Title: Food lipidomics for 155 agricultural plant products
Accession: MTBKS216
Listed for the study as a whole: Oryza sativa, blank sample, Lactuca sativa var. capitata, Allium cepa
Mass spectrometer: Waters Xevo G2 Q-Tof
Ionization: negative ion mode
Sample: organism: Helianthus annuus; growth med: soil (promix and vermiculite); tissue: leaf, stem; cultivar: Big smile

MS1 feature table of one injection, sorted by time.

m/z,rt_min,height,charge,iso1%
195.8125,2.29,4.4e2,-,-
769.4468,2.30,2.8e2,-,-
123.0542,2.30,2.2e2,-,-
255.8202,2.30,3.2e2,-,-
402.2697,2.30,2.7e2,-,-
137.0062,2.31,3.0e2,-,-
144.8820,2.31,1.6e2,-,-
257.8164,2.31,4.2e2,-,-
813.4803,2.31,2.2e2,-,-
320.7174,2.31,1.8e2,-,-
322.7195,2.31,1.7e2,-,-
261.8908,2.31,1.6e2,-,-
868.4187,2.34,4.7e2,-,-
156.9777,2.34,1.8e2,-,-
771.4599,2.35,3.9e2,-,-
255.8235,2.35,3.2e2,-,-
847.4742,2.35,2.7e2,-,-
791.4723,2.35,2.4e2,-,-
456.3003,2.35,3.7e2,-,-
518.1703,2.35,2.4e2,-,-
221.8441,2.35,4.8e2,-,-
782.4556,2.36,2.3e2,-,-
455.3535,2.36,3.2e2,-,-
767.4580,2.36,3.2e2,-,-
123.0571,2.36,2.1e2,-,-
160.8458,2.36,1.6e2,-,-
197.8078,2.37,5.5e2,-,-
451.3084,2.37,5.5e2,-,-
159.9769,2.37,2.0e2,-,-
669.4477,2.38,3.4e2,-,-
968.5566,2.38,3.1e2,-,-
120.0562,2.38,1.8e2,-,-
1013.5792,2.39,5.4e2,-,-
967.5577,2.39,2.5e2,-,-
227.2070,2.39,1.8e2,-,-
755.4098,2.39,6.2e2,-,-
322.7089,2.39,2.2e2,-,-
134.0332,2.39,1.7e2,-,-
770.4527,2.40,4.1e2,-,-
136.0488,2.40,2.4e2,-,-
